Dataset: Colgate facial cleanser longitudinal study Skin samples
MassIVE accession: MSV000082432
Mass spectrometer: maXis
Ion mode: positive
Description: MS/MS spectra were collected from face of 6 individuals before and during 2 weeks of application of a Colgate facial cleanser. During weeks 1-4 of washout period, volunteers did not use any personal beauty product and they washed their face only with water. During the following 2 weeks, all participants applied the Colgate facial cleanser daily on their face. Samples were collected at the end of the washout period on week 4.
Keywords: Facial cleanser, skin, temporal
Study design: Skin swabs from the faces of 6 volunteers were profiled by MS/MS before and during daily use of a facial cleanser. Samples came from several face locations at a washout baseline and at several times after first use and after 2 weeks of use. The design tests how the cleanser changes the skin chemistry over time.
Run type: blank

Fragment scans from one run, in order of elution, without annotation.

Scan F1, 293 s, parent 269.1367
Tall [30-100%] at m/z 137.1354	269.1385.
Medium [5-30%] at m/z 175.1096	191.1826	211.2603	228.2379	237.2243	246.9627	251.2047	252.2392	253.3189	267.1677	267.2045	267.2614.

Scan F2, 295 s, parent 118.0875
Tall [30-100%] at m/z 118.0852.
Medium [5-30%] at m/z 95.0298	98.9538.

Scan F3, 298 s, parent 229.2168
Tall [30-100%] at m/z 139.1765	149.0628	186.9575	203.1428	204.9753.

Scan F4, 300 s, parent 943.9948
Tall [30-100%] at m/z 943.9924.
Medium [5-30%] at m/z 193.1213	197.1246	237.1625	261.1195	265.1412	365.1547	413.2621	457.2460	505.3376	615.4351	680.4393	753.3405	839.3792.

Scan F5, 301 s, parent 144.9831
Tall [30-100%] at m/z 121.9659	144.9812.
Medium [5-30%] at m/z 103.0511	103.9519	118.0673	131.9671.

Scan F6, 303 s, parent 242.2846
Tall [30-100%] at m/z 242.2881.
Medium [5-30%] at m/z 121.1006	143.1168	183.0975	200.2003	206.2062	225.1829.

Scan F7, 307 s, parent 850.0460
Tall [30-100%] at m/z 808.0031	850.0456.
Medium [5-30%] at m/z 246.9247	359.9448	419.2826	431.9517	563.9637	655.9822	675.9813	781.3152	809.0126	848.5201.
Short [0-5%] at m/z 227.9288	272.9101.

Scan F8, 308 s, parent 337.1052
Tall [30-100%] at m/z 335.2159	337.1097.
Medium [5-30%] at m/z 95.0848	197.0842	207.1372	209.1252	246.1373	300.3044	315.1587	335.1157.

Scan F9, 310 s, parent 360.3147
Tall [30-100%] at m/z 360.3147.
Medium [5-30%] at m/z 104.0706	199.1463	203.1067	223.0606	257.1334	289.1780	301.1345	307.1859	319.0695	335.0688	339.2144	353.0689	358.1696.

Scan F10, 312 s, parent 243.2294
Tall [30-100%] at m/z 95.0879	243.2313.
Medium [5-30%] at m/z 132.1068	135.1160	169.0157	183.1068	199.1446	201.0634	226.1839.

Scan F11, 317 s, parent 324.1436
Tall [30-100%] at m/z 324.1417.
Medium [5-30%] at m/z 81.0726	149.1333	151.0821	179.1066	183.1061	230.1269	239.1032	265.2527	266.2558	289.1791	305.1370	305.2513	309.2054.

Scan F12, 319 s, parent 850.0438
Tall [30-100%] at m/z 808.0005	850.0516.
Medium [5-30%] at m/z 227.9247	259.2025	317.9354	320.9186	348.9876	437.1949	471.9652	543.9503	563.9745	675.9860	676.9518	809.0084.

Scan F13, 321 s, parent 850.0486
Tall [30-100%] at m/z 807.9988	850.0537.
Medium [5-30%] at m/z 101.0787	230.9369	319.9385	443.0060	543.9593	563.9658	655.9801	675.9861	808.9982	810.0326.
Short [0-5%] at m/z 523.9550	695.9933.

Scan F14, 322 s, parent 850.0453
Tall [30-100%] at m/z 808.0017	850.0520.
Medium [5-30%] at m/z 245.9429	451.9555	544.2100	563.0013	675.9684	675.9996	676.9891	809.0059.
Short [0-5%] at m/z 335.2186	383.1626	563.9688	693.9980.

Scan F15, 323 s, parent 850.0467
Tall [30-100%] at m/z 808.0051	850.0459.
Medium [5-30%] at m/z 248.9207	411.9422	431.9429	563.9658	675.9713	676.0120	809.0155	810.0141.
Short [0-5%] at m/z 237.9723	299.9371	329.9478	696.9584.

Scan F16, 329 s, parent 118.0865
Tall [30-100%] at m/z 118.0890.
Medium [5-30%] at m/z 90.9067	95.0161	112.7549.

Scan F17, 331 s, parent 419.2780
Tall [30-100%] at m/z 419.2737.
Medium [5-30%] at m/z 90.0559	135.1168	169.0628	189.1084	213.1147	216.1764	249.1409	251.1302	321.1508	367.2588	375.2706	377.2578	417.2575.

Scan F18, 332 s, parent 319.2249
Tall [30-100%] at m/z 319.2210.
Medium [5-30%] at m/z 97.1061	197.1560	202.0750	209.9981	241.1479	241.2090	301.1970	317.1795	317.2145.
Short [0-5%] at m/z 301.7417	317.0596.

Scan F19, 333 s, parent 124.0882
Tall [30-100%] at m/z 124.0896.
Medium [5-30%] at m/z 124.0388.

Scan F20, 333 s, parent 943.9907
Tall [30-100%] at m/z 944.0044.
Medium [5-30%] at m/z 137.0980	173.1378	282.0811	319.2277	361.2323	457.2136	565.2327	573.7689	627.3539	665.0487	669.3409	734.2139	885.5672.

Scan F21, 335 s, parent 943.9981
Tall [30-100%] at m/z 944.0031.
Medium [5-30%] at m/z 205.1265	219.1341	301.1396	349.1996	398.2012	481.2322	523.2897	537.3380	595.0602	608.3270	624.4606	625.2764	842.4871.

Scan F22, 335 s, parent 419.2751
Tall [30-100%] at m/z 173.0953	179.1038	398.8637	399.1986	417.2979.
Medium [5-30%] at m/z 417.2425.

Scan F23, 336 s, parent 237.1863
Tall [30-100%] at m/z 237.1869.
Medium [5-30%] at m/z 85.1026	95.0855	153.0918	153.1286	195.1379	219.2066	232.0542.
Short [0-5%] at m/z 113.0962	195.9600.

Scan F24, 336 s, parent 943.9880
Tall [30-100%] at m/z 943.9992.
Medium [5-30%] at m/z 251.2018	283.1513	303.1633	366.2473	414.2101	469.1847	547.3213	564.2733	600.3255	642.4061	681.4078	693.3891	887.4968.

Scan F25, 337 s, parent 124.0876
Tall [30-100%] at m/z 124.0849.
Medium [5-30%] at m/z 122.9667	123.1192	124.0366.

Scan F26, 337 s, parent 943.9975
Tall [30-100%] at m/z 184.0679	186.1652	367.0932	377.1653	383.1951	423.2856	535.2852	547.3617	557.3502	603.3848	635.3455	707.4313	769.3849	870.2476.

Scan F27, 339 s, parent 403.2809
Tall [30-100%] at m/z 403.2770.
Medium [5-30%] at m/z 107.9667	157.0838	221.1923	293.2238	299.2639	325.0493	359.2740	367.2282	368.2437	372.3708	374.8241	385.2903	401.2847.

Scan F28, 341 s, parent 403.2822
Tall [30-100%] at m/z 106.0368	181.1247	189.1112	273.0169	301.1517	321.1783	345.2485	359.2162	385.2027	385.2307	385.2826	387.1788	401.2030.
Medium [5-30%] at m/z 401.2797.

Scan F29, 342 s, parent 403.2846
Tall [30-100%] at m/z 403.2827.
Medium [5-30%] at m/z 162.1325	220.1381	228.1892	245.1551	313.2977	349.2983	382.0537	383.1414	386.2632	401.2246	401.2897.
Short [0-5%] at m/z 165.1276	397.8918.

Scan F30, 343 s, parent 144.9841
Tall [30-100%] at m/z 121.9696	144.9858.
Medium [5-30%] at m/z 103.9569	105.9566	131.9625.

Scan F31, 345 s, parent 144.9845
Tall [30-100%] at m/z 121.9692	144.9853.
Medium [5-30%] at m/z 103.9556	123.9654.

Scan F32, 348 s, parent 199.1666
Tall [30-100%] at m/z 140.0879	143.1062	156.0820	163.1544	164.1565	181.1577.

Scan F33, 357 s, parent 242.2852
Tall [30-100%] at m/z 242.2819.
Medium [5-30%] at m/z 160.0820.

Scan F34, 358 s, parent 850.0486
Tall [30-100%] at m/z 808.0106.
Medium [5-30%] at m/z 228.9065	229.9185	261.1429	359.9424	431.9413	451.9575	561.9722	675.9880	676.9838	695.9999	809.0101	847.4542	850.0491.

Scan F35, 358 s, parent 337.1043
Tall [30-100%] at m/z 337.1039.
Medium [5-30%] at m/z 133.0879	223.0865	255.1347	275.1980	297.2098	335.1878	335.2194	335.2619.
Short [0-5%] at m/z 95.8779	123.0886.

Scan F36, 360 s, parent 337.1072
Tall [30-100%] at m/z 337.1053.
Medium [5-30%] at m/z 91.0569	183.0655	245.2310	291.1931	293.1316	329.0065.
Short [0-5%] at m/z 313.1027	317.9553	335.1961.

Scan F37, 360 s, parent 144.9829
Tall [30-100%] at m/z 121.9686	144.9852.
Medium [5-30%] at m/z 84.9584	98.1056	103.9561	131.9603.

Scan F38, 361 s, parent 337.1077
Tall [30-100%] at m/z 178.0955	243.1750	247.1284	248.1335	276.9982	291.1979	293.0726	293.1781	301.1380	313.0670.
Medium [5-30%] at m/z 175.1438	229.1539.

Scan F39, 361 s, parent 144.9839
Tall [30-100%] at m/z 121.9657	131.9586	144.9808.
Medium [5-30%] at m/z 85.0413	122.8899.

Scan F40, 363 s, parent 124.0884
Tall [30-100%] at m/z 124.0873.
Medium [5-30%] at m/z 105.0310.

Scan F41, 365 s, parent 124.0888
Tall [30-100%] at m/z 124.0875.
Medium [5-30%] at m/z 81.0707.
Short [0-5%] at m/z 107.3646.

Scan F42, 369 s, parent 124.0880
Tall [30-100%] at m/z 124.0872.
Medium [5-30%] at m/z 105.9507.

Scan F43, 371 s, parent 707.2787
Tall [30-100%] at m/z 365.1359.
Medium [5-30%] at m/z 125.0984	133.1020	220.1306	251.1249	293.2094	363.2499	366.1398	393.2722	425.3026	471.3120	579.9717	705.4147	705.4493.

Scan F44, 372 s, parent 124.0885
Tall [30-100%] at m/z 124.0891.
Medium [5-30%] at m/z 123.1151	123.9652	124.0405.

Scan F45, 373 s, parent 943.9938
Tall [30-100%] at m/z 109.0644	143.1092	165.1279	183.1388	184.0775	209.1579	211.1314	233.0938	237.1578	382.2304	558.1612	781.4548	939.5258	941.5535.

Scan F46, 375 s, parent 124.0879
Tall [30-100%] at m/z 124.0889.
Medium [5-30%] at m/z 123.0877	123.9630.

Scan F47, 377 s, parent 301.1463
Tall [30-100%] at m/z 301.1425.
Medium [5-30%] at m/z 157.0958	243.1945	258.2502	263.2386	264.2374	282.2745	283.2645.
Short [0-5%] at m/z 159.0461	299.1511	299.1971.

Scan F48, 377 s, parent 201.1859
Tall [30-100%] at m/z 201.1866.
Medium [5-30%] at m/z 95.0869	121.0872.

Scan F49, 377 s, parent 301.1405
Tall [30-100%] at m/z 301.1448.
Medium [5-30%] at m/z 98.9161	100.9687	246.2237	253.1990	286.2001.
Short [0-5%] at m/z 95.0864	246.0840	259.2686.

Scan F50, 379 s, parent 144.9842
Tall [30-100%] at m/z 121.9701	144.9839.
Medium [5-30%] at m/z 103.9572	123.9675	123.9748	128.0736	131.9608.

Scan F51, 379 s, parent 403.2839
Tall [30-100%] at m/z 403.2834.
Medium [5-30%] at m/z 187.1552	223.0628	237.1210	241.1441	262.2229	265.0986	319.2651	347.1815	362.2093	369.2847	385.2865	401.2559.
Short [0-5%] at m/z 163.1466.

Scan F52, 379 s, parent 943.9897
Tall [30-100%] at m/z 943.9894.
Medium [5-30%] at m/z 218.0178	223.1317	227.1312	233.1145	251.1215	307.1708	421.1926	437.2293	466.9930	473.2497	505.2060	617.0389	618.3646.

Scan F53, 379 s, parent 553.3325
Tall [30-100%] at m/z 553.3385.
Medium [5-30%] at m/z 115.0781	127.1118	162.1360	197.1227	227.1401	238.1544	251.2057	273.1517	307.2046	337.2710	343.2282	551.3483	551.8320.

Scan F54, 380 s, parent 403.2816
Tall [30-100%] at m/z 403.2838.
Medium [5-30%] at m/z 187.0262	233.0556	323.2598	361.1772	383.2966	385.2181	400.3959	401.1573.

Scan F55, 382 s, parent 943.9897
Tall [30-100%] at m/z 943.9993.
Medium [5-30%] at m/z 167.1166	257.1921	329.1999	336.1996	349.1668	350.1264	375.2522	425.1915	453.2453	527.3652	557.3634	927.3798	939.4817.

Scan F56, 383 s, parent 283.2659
Tall [30-100%] at m/z 111.0833	155.1443	181.1599	195.1785	209.1907	213.1834	244.2393	247.2444	265.2218	265.2556	267.1917.

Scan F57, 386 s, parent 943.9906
Tall [30-100%] at m/z 943.9960.
Medium [5-30%] at m/z 173.1271	227.1449	233.0849	271.1317	278.1677	347.1683	351.2067	415.1928	571.3231	645.3949	674.2863	681.3796	891.5010.

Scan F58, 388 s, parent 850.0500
Tall [30-100%] at m/z 808.0055	850.0495.
Medium [5-30%] at m/z 226.9193	227.1324	245.1390	359.9530	388.9839	451.9549	524.9610	563.9636	675.9788	809.0060	847.4806	847.5294.

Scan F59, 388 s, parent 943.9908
Tall [30-100%] at m/z 943.9936.
Medium [5-30%] at m/z 278.1426	291.1569	307.1877	315.0909	339.1375	355.2285	629.3401	637.3638	705.3926	739.1302	805.3640	811.4354	941.6420.

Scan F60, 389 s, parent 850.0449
Tall [30-100%] at m/z 808.0010	850.0450.
Medium [5-30%] at m/z 109.0685	123.1157	299.9309	319.9312	675.9735	809.0120	848.4733.
Short [0-5%] at m/z 139.0509	297.0368	349.1790	400.2481	636.3311.

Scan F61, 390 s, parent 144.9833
Tall [30-100%] at m/z 121.9661	144.9852.
Medium [5-30%] at m/z 94.0514	99.0454	103.9539	123.9647	131.9650.

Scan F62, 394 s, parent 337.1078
Tall [30-100%] at m/z 337.1035.
Medium [5-30%] at m/z 98.1078	159.0773	209.0747	219.2047	223.1017	243.0949	275.1227	277.1788	311.1584	322.2099	335.1202	335.2202	335.2506.

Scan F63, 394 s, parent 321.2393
Tall [30-100%] at m/z 109.0665	139.1093	149.0064	180.0283	221.1539	319.2282.

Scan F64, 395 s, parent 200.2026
Tall [30-100%] at m/z 200.2010.
Medium [5-30%] at m/z 158.9618	198.1840.

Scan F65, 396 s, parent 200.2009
Tall [30-100%] at m/z 200.2016.
Short [0-5%] at m/z 182.1875.

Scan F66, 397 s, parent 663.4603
Tall [30-100%] at m/z 663.4692.
Medium [5-30%] at m/z 135.1170	147.1107	184.0764	227.0499	227.1402	266.1748	307.1937	331.1202	447.1160	469.3707	579.9775	645.4409	660.4861.

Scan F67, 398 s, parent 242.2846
Tall [30-100%] at m/z 242.2864.
Medium [5-30%] at m/z 139.1177	184.9816.

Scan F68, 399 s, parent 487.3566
Tall [30-100%] at m/z 119.0932	149.0976	150.0999	165.0874	233.1095	249.1504	283.2336	303.2469	327.2913	368.7308	401.2967	404.3186	413.1620	421.1955.

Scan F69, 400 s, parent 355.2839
Tall [30-100%] at m/z 355.2880.
Medium [5-30%] at m/z 152.1576	177.1599	201.1261	230.1390	311.2065	313.2907	331.3105	339.2813	349.3099	353.1910	353.7477.

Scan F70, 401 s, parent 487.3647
Tall [30-100%] at m/z 97.0635	133.9828	233.1553	251.1951	270.0498	307.1953	313.2677	335.2105	356.2002	368.2561	465.1935	467.3464	485.1815	485.4094.

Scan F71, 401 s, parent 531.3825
Tall [30-100%] at m/z 531.3790.
Medium [5-30%] at m/z 93.0703	133.0913	227.1215	247.0874	275.1140	275.2424	280.2383	328.9691	345.1977	357.2388	360.2567	529.3292	529.3796.

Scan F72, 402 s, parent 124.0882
Tall [30-100%] at m/z 124.0884.
Medium [5-30%] at m/z 123.0982	123.9642	124.0445	124.1373.

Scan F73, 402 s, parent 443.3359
Tall [30-100%] at m/z 443.3367.
Medium [5-30%] at m/z 101.0613	133.0496	142.9410	184.0745	197.0775	251.1855	252.0525	271.2512	329.2760	346.1783	381.3338	441.2233	441.3078.

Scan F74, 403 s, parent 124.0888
Tall [30-100%] at m/z 123.9657	124.0845.
Medium [5-30%] at m/z 124.0345.

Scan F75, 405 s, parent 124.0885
Tall [30-100%] at m/z 124.0885.
Medium [5-30%] at m/z 123.0801	124.0387.

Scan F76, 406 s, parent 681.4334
Tall [30-100%] at m/z 681.4368.
Medium [5-30%] at m/z 679.3910	679.4411.
Short [0-5%] at m/z 145.0989	187.1000	191.1029	227.1523	329.2037	335.2988	363.2538	439.3223	465.9664	678.4353	679.4905.

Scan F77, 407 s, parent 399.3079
Tall [30-100%] at m/z 399.3027.
Medium [5-30%] at m/z 99.0824	109.0991	111.0806	173.0922	176.1417	207.0022	255.2349	320.2318	324.3291	355.2147	362.3566	379.2472	381.3503.

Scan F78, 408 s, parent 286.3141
Tall [30-100%] at m/z 286.3128.
Medium [5-30%] at m/z 81.0690	181.1625	215.1991	243.2404	244.9596	257.2330.

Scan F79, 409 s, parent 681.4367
Tall [30-100%] at m/z 681.4305.
Medium [5-30%] at m/z 184.0732	189.1527	227.1295	363.2211	661.4373	664.4484	678.4069.
Short [0-5%] at m/z 407.2596	493.3413	494.3337	495.3201	679.3712	679.4243.

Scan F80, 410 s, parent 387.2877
Tall [30-100%] at m/z 385.2194	387.2863.
Medium [5-30%] at m/z 111.0793	188.0304	194.1946	204.9825	229.1266	293.2221	369.2007	385.0268.
Short [0-5%] at m/z 325.0902	385.2581.

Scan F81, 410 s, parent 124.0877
Tall [30-100%] at m/z 124.0884.
Medium [5-30%] at m/z 123.1007	123.9520	123.9663.
Short [0-5%] at m/z 124.1685.

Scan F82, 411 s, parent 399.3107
Tall [30-100%] at m/z 399.3050.
Medium [5-30%] at m/z 101.1005	153.1298	252.1626	296.3038	297.0086	357.1854	383.3407	397.3110.

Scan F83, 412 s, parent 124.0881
Tall [30-100%] at m/z 124.0875.
Medium [5-30%] at m/z 107.0628.

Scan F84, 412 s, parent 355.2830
Tall [30-100%] at m/z 281.1057	355.2875.
Medium [5-30%] at m/z 113.0833	127.0940	147.0880	147.1132	217.1184	241.1078	282.1382	313.2873	314.2911	331.3009	339.2040	349.3139.

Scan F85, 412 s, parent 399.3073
Tall [30-100%] at m/z 399.3072.
Medium [5-30%] at m/z 111.0838	196.0696	206.1190	210.9822	213.0986	272.1609	355.1669.

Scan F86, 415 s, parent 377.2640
Tall [30-100%] at m/z 112.0844	133.1082	195.1225	315.1236	335.1855	362.3373.
Medium [5-30%] at m/z 295.1918	311.1927	375.1856	375.2458.

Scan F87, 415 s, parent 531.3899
Tall [30-100%] at m/z 531.3851.
Medium [5-30%] at m/z 173.0799	184.0782	196.1479	198.1047	203.1806	215.0862	273.0993	274.1927	281.1829	381.2762	451.3212	456.2571	517.2911.

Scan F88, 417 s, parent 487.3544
Tall [30-100%] at m/z 263.0508	319.1114	375.1721	431.2467	487.3569.
Medium [5-30%] at m/z 235.1529	250.1184	267.1804	305.1137	320.2101	376.1702	429.2588	432.2399	485.3009.

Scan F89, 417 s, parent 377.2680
Tall [30-100%] at m/z 177.1075	195.1219	253.0447	375.2766.
Medium [5-30%] at m/z 294.1346	319.2218.

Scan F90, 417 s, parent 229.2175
Tall [30-100%] at m/z 229.2180.
Medium [5-30%] at m/z 89.0625	99.0473	101.0623	103.0784	111.1182	115.0786	125.0950	135.1168	166.0559	181.9771	188.9595	191.1789.
Short [0-5%] at m/z 97.1027.

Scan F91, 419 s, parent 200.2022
Tall [30-100%] at m/z 200.2043.
Medium [5-30%] at m/z 102.0925	141.9329	183.0655	184.0788.
